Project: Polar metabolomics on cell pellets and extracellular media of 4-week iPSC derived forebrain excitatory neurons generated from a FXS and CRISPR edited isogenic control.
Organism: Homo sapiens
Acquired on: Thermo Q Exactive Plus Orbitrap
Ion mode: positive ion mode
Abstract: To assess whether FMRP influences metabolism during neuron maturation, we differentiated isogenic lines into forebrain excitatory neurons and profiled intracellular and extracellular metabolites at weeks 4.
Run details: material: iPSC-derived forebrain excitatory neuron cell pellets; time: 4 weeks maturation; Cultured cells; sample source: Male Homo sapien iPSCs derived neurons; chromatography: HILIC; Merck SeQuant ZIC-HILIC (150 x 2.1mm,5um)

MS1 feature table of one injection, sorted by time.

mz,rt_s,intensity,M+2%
167.093,417,8.4e4,-
136.112,417,8.0e4,-
170.096,417,6.5e4,-
155.107,417,6.2e4,-
202.108,417,5.7e4,-
163.110,418,7.3e5,-
164.067,418,6.0e5,-
102.092,418,5.9e5,-
144.928,418,3.1e5,-
116.068,418,2.7e5,-
154.991,418,1.2e5,-
134.118,418,9.6e4,-
324.217,418,7.8e4,-
274.187,418,7.7e4,-
234.185,418,6.9e4,-
84.056,418,6.8e4,-
126.128,418,6.4e4,-
150.066,418,6.2e4,-
194.118,420,3.0e5,-
416.373,420,2.2e5,-
119.086,420,1.3e5,-
85.029,420,1.3e5,-
180.044,420,1.2e5,-
122.007,420,7.7e4,-
166.046,420,6.8e4,-
150.103,420,5.6e4,-
103.087,420,5.6e4,-
309.227,420,4.8e4,-
223.169,420,4.6e4,-
162.098,421,4.2e5,-
162.126,421,3.2e5,-
244.129,421,2.4e5,-
172.097,421,1.8e5,-
73.085,421,1.8e5,-
137.071,421,1.2e5,-
339.264,421,1.1e5,-
223.154,421,1.0e5,-
186.124,421,9.6e4,-
94.066,421,8.3e4,-
220.071,421,8.3e4,-
115.070,421,5.5e4,-
127.123,421,5.3e4,-
129.102,423,2.3e5,-
162.047,423,2.1e5,-
162.130,423,1.6e5,-
206.139,423,1.5e5,-
165.120,423,1.1e5,-
146.154,423,9.8e4,-
183.078,423,9.0e4,-
162.141,423,8.4e4,-
172.170,423,7.7e4,-
170.129,423,6.9e4,-
169.097,423,6.7e4,-
187.144,423,6.5e4,-
105.111,423,4.8e4,-
141.102,424,1.0e5,-
124.112,424,9.1e4,-
142.948,424,7.3e4,-
417.376,424,5.7e4,-
133.097,424,5.5e4,-
226.180,424,5.2e4,-
211.108,424,4.6e4,-
120.056,424,3.7e4,-
213.123,425,6.4e5,-
247.129,425,3.5e5,-
284.197,425,2.5e5,-
138.055,425,9.4e4,-
96.922,425,9.3e4,-
108.081,425,7.4e4,-
126.896,425,6.4e4,-
178.036,425,6.0e4,-
316.187,425,5.3e4,-
232.118,425,5.1e4,-
102.128,427,6.0e5,-
385.129,427,3.7e5,-
188.035,427,2.4e5,-
112.076,427,1.4e5,-
82.945,427,1.4e5,-
210.017,427,1.3e5,-
97.040,427,9.7e4,-
101.017,427,8.0e4,-
174.113,427,6.3e4,-
124.898,427,5.8e4,-
125.090,427,4.7e4,-
147.022,428,5.8e5,-
80.948,428,2.8e5,-
179.064,428,2.2e5,-
252.144,428,2.0e5,-
202.071,428,1.5e5,-
124.059,428,1.3e5,-
105.045,428,1.2e5,-
391.284,428,9.5e4,-
292.036,428,8.6e4,-
213.160,428,6.8e4,-
175.108,428,6.2e4,-
121.975,428,5.8e4,-
168.102,428,4.9e4,-
197.129,428,4.8e4,-
108.056,428,4.8e4,-
191.180,428,4.4e4,-
167.118,428,3.6e4,-
267.174,430,5.5e5,-
269.040,430,2.6e5,-
149.027,430,2.4e5,-
203.103,430,2.0e5,-
291.022,430,1.8e5,-
149.071,430,1.6e5,-
174.076,430,7.0e4,-
313.176,430,6.6e4,-
97.085,430,5.5e4,-
131.082,430,4.8e4,-
311.269,430,4.6e4,-
122.060,430,4.1e4,-
255.101,431,5.0e5,-
239.106,431,3.4e5,-
212.105,431,1.5e5,-
193.134,431,1.2e5,-
182.033,431,1.2e5,-
173.021,431,1.0e5,-
140.011,431,8.5e4,-
292.116,431,7.9e4,-
227.103,431,7.6e4,-
171.070,431,6.9e4,-
184.030,431,6.3e4,-
152.107,431,5.0e4,-
204.098,431,5.0e4,-
276.144,433,6.4e5,-
127.050,433,3.2e5,-
218.102,433,1.1e5,-
98.985,433,9.3e4,-
222.098,433,8.1e4,-
123.092,433,6.3e4,-
180.087,433,5.2e4,-
88.113,434,8.4e5,-
294.118,434,1.9e5,-
232.118,436,6.4e4,-
262.129,437,7.8e5,-
212.084,437,2.1e5,-
204.087,437,1.4e5,-
163.133,437,9.0e4,-
147.077,437,5.4e4,-
198.965,437,5.1e4,-
85.029,437,4.4e4,-
123.081,437,3.8e4,-
719.058,438,2.6e5,-
183.087,438,1.9e5,-
200.008,438,7.4e4,-
554.057,438,6.3e4,-
289.041,438,6.2e4,-
607.059,438,6.1e4,-
164.092,438,6.0e4,-
88.113,440,8.8e5,-
338.050,440,7.0e5,-
446.054,440,5.8e5,-
128.071,440,5.7e5,-
340.047,440,5.5e5,-
717.061,440,5.1e5,-
709.073,440,5.0e5,-
499.057,440,4.6e5,-
444.057,440,4.4e5,-
336.053,440,4.1e5,-
497.060,440,3.4e5,-
448.051,440,3.4e5,-
285.047,440,3.3e5,-
177.044,440,3.3e5,-
501.054,440,3.1e5,-
179.041,440,3.0e5,-
342.044,440,2.5e5,-
393.051,440,2.5e5,-
198.011,440,2.4e5,-
391.054,440,2.4e5,-
283.050,440,2.0e5,-
287.044,440,2.0e5,-
442.059,440,2.0e5,-
156.984,440,1.6e5,-
503.051,440,1.6e5,-
450.048,440,1.5e5,-
308.091,440,1.4e5,-
395.048,440,1.4e5,-
287.060,440,1.4e5,-
495.063,440,1.2e5,-
707.076,440,1.1e5,-
389.056,440,1.1e5,-
181.038,440,1.1e5,-
186.076,440,8.3e4,-
552.060,440,7.8e4,-
233.113,440,6.5e4,-
322.106,440,6.3e4,-
660.064,440,6.1e4,-
658.066,440,5.9e4,-
366.139,440,4.8e4,-
197.092,440,4.4e4,-
83.061,441,7.9e5,-
239.139,441,5.8e5,-
304.087,441,2.1e5,-
212.085,441,2.0e5,-
165.076,441,1.4e5,-
129.055,441,1.4e5,-
231.098,441,1.1e5,-
194.010,441,8.9e4,-
605.063,441,8.2e4,-
196.007,441,7.1e4,-
148.061,441,6.8e4,-
303.090,441,6.4e4,-
113.046,441,5.7e4,-
188.092,441,5.5e4,-
158.981,441,4.9e4,-
274.092,443,6.9e5,-
178.071,443,4.9e5,-
292.103,443,1.7e5,-
96.045,443,1.6e5,-
138.055,443,1.4e5,-
147.065,443,7.5e4,-
215.103,443,6.7e4,-
388.181,443,6.6e4,-
206.067,443,6.2e4,-
536.165,443,4.1e4,-
167.118,443,3.5e4,-
158.081,444,1.5e5,-
309.042,444,1.4e5,-
337.160,444,1.4e5,-
384.150,444,9.2e4,-
234.185,444,8.9e4,-
221.988,444,8.8e4,-
230.114,444,8.8e4,-
347.094,444,8.0e4,-
164.082,444,6.7e4,-
168.066,444,6.4e4,-
248.113,444,6.0e4,-
203.049,444,5.9e4,-
238.180,444,4.8e4,-
121.069,446,7.6e5,-
180.003,446,1.6e5,-
429.208,446,1.3e5,-
314.085,446,1.2e5,-
173.165,446,7.9e4,-
153.066,446,7.5e4,-
406.132,447,3.0e5,-
284.197,447,2.1e5,-
260.072,447,2.0e5,-
339.264,447,1.2e5,-
354.077,447,1.1e5,-
220.133,447,9.1e4,-
252.049,447,9.0e4,-
127.062,447,6.5e4,-
244.098,449,5.1e5,-
267.174,449,5.1e5,-
247.140,449,1.5e5,-
162.076,449,1.2e5,-
455.186,449,1.1e5,-
167.082,449,1.0e5,-
363.028,449,7.2e4,-
76.040,449,6.6e4,-
375.117,449,6.6e4,-
424.115,450,1.8e5,-
142.134,450,1.7e5,-
112.095,450,1.2e5,-
139.050,450,1.0e5,-
193.095,450,8.9e4,-
175.119,450,6.3e4,-
471.292,450,5.8e4,-
305.070,451,4.1e5,-
332.095,451,2.9e5,-
198.043,451,2.5e5,-
89.108,451,2.0e5,-
260.172,451,1.8e5,-
401.214,451,1.4e5,-
174.087,451,1.0e5,-
286.139,453,3.5e5,-
224.112,453,2.8e5,-
600.283,453,2.4e5,-
230.045,453,1.9e5,-
236.150,453,1.3e5,-
97.992,453,1.1e5,-
440.092,453,1.0e5,-
100.040,453,7.9e4,-
124.999,454,4.5e5,-
428.276,454,1.7e5,-
300.646,454,1.4e5,-
381.153,454,1.3e5,-
365.105,456,6.0e5,-
223.119,456,4.8e5,-
115.087,456,3.7e5,-
148.097,456,3.6e5,-
114.111,456,2.7e5,-
396.129,456,2.4e5,-
592.300,456,2.4e5,-
402.133,456,2.0e5,-
87.045,457,8.0e5,-
124.079,457,6.5e5,-
142.048,457,6.1e5,-
143.082,457,6.0e5,-
258.132,457,5.5e5,-
214.067,457,5.1e5,-
341.174,457,3.8e5,-
195.080,457,3.8e5,-
146.980,457,3.4e5,-
208.061,457,3.1e5,-
190.107,457,2.3e5,-
110.061,457,2.0e5,-
469.198,459,7.7e5,-
98.061,459,7.2e5,-
269.095,459,5.5e5,-
131.082,459,2.3e5,-
75.058,459,1.9e5,-
399.137,460,4.8e5,-
92.037,460,4.6e5,-
139.018,460,4.5e5,-
100.076,460,3.9e5,-
72.055,460,2.8e5,-
491.179,461,5.1e5,-
421.132,461,4.0e5,-
348.070,463,7.6e5,-
158.154,463,6.9e5,-
170.058,464,7.7e5,-
221.019,464,6.3e5,-
553.169,466,8.1e5,-
125.000,467,8.4e5,-
262.103,467,6.7e5,-
526.198,467,6.3e5,-
411.161,467,5.7e5,-
97.042,467,2.3e5,-
136.048,468,8.3e5,-
115.050,468,7.5e5,-
258.066,468,4.5e5,-
282.096,468,2.9e5,-
283.110,470,6.9e5,-
258.084,470,5.4e5,-
361.087,471,8.0e5,-
120.081,471,4.4e5,-
258.152,471,4.4e5,-
646.282,473,7.0e5,-
448.143,473,4.2e5,-
258.132,474,4.8e5,-
258.137,476,6.5e5,-
258.088,476,5.2e5,-
280.084,476,4.1e5,-
113.071,476,3.4e5,-
132.127,477,8.4e5,-
257.977,477,4.0e5,-
156.072,478,3.8e5,-
217.130,480,3.9e5,-
142.086,480,2.4e5,-
333.063,481,1.8e5,-
152.082,481,1.5e5,-
428.275,481,1.5e5,-
147.070,483,8.8e5,-
170.058,483,7.9e5,-
185.032,483,4.8e5,-
622.208,483,3.9e5,-
206.104,483,2.0e5,-
200.184,483,2.0e5,-
116.034,483,1.9e5,-
168.077,483,1.9e5,-
582.273,483,9.5e4,-
151.048,484,5.7e5,-
93.045,484,4.6e5,-
92.017,484,4.2e5,-
115.089,484,3.9e5,-
173.092,484,3.4e5,-
156.082,484,2.5e5,-
96.045,484,2.3e5,-
125.108,484,2.2e5,-
368.185,484,2.0e5,-
163.075,484,1.8e5,-
144.102,484,1.7e5,-
147.019,484,1.5e5,-
87.056,486,4.0e5,-
686.098,486,3.9e5,-
152.032,486,3.2e5,-
360.150,486,2.1e5,-
85.077,486,1.9e5,-
138.066,486,1.9e5,-
73.085,486,1.9e5,-
151.087,486,1.4e5,-
428.036,486,8.2e4,-
381.079,487,7.9e5,-
157.074,487,6.7e5,-
112.087,487,5.1e5,-
279.159,487,2.8e5,-
182.093,487,2.4e5,-
133.105,487,2.2e5,-
128.082,487,2.1e5,-
73.790,487,1.8e5,-
82.053,487,1.5e5,-
199.108,487,1.5e5,-
293.145,487,1.4e5,-
76.076,487,1.4e5,-
139.087,487,1.4e5,-
191.040,488,6.5e5,-
131.047,488,4.8e5,-
576.193,488,4.8e5,-
194.118,488,2.8e5,-
202.180,488,2.7e5,-
244.098,488,2.0e5,-
244.165,488,1.8e5,-
189.123,488,1.6e5,-
214.099,488,1.5e5,-
369.061,488,9.1e4,-
330.073,490,6.6e5,-
